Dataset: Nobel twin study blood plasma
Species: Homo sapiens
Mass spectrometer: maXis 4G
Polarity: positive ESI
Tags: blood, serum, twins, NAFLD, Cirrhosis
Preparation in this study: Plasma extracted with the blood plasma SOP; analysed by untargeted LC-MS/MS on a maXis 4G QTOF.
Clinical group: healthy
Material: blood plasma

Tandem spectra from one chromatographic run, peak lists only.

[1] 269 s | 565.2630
104.1060	11
134.9870	7
162.1355	7
179.0110	7
184.0749	57
213.0972	7
278.1545	7
279.0850	8
313.8603	7
389.2393	32
481.1478	8
492.2811	13
552.3069	7
565.2617	100

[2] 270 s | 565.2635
129.0523	11
171.1523	11
172.1512	10
184.0722	44
201.1022	10
227.0998	10
344.1901	15
389.2285	24
390.2257	12
405.1997	13
458.9625	10
463.7517	13
523.2742	10
565.2636	100

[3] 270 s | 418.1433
181.0809	29
210.1311	15
223.0951	27
285.1107	20
297.1090	16
299.1357	30
331.1082	48
332.1146	16
339.1032	34
357.1227	17
396.9760	15
397.0561	18
401.1453	16
418.1453	100

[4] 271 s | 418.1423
128.9601	38
148.0962	40
150.1008	42
181.0848	76
210.0892	46
223.0866	82
290.9567	58
292.0037	43
299.1427	100
331.1068	38
363.1908	46
401.1185	62
406.9991	46
416.2137	44

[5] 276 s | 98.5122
87.0054	91
88.0059	17
96.0087	100

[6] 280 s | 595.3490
104.1071	24
184.0721	53
228.1171	13
248.0935	11
255.1193	13
285.1603	15
309.1665	12
345.1803	66
346.1788	16
470.2640	65
471.2763	22
592.3225	35
593.3380	25
595.3528	100

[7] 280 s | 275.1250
98.1000	12
99.1174	11
117.9989	13
120.8674	11
158.9804	12
160.1209	11
175.1484	11
191.0207	19
195.2392	14
203.0762	16
244.0954	11
257.1703	11
257.9792	10
275.1280	100

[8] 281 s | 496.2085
136.0755	14
152.0732	16
166.0885	10
194.0838	10
226.0866	10
228.0884	11
242.0961	10
243.1132	39
255.1155	11
285.1256	23
301.1158	21
303.1353	100
304.1377	14
372.2924	9

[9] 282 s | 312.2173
83.0466	5
85.0290	57
86.0315	6
105.0714	5
109.1026	17
144.1031	8
151.1157	9
163.0855	5
175.0280	5
209.1512	6
210.0975	7
253.1404	15
308.9016	6
312.2192	100

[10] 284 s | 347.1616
117.0541	26
136.0751	39
146.0980	20
162.0917	39
174.0941	20
187.0908	40
190.0882	27
191.0802	100
191.1225	23
216.1030	70
229.0958	20
328.1167	28
329.1420	39
347.1634	72

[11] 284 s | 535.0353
158.0816	19
188.0773	25
195.9593	26
278.9826	16
302.9873	72
303.9770	16
348.9738	62
416.2921	16
439.1612	17
445.1588	17
446.0237	17
489.2663	18
497.2263	19
535.0352	100

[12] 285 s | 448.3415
120.0121	10
161.1342	18
239.0242	12
255.2092	20
273.2211	25
316.0149	13
318.1414	12
383.3008	10
395.0043	13
412.2515	12
430.3368	93
431.3298	22
432.3477	13
448.3459	100
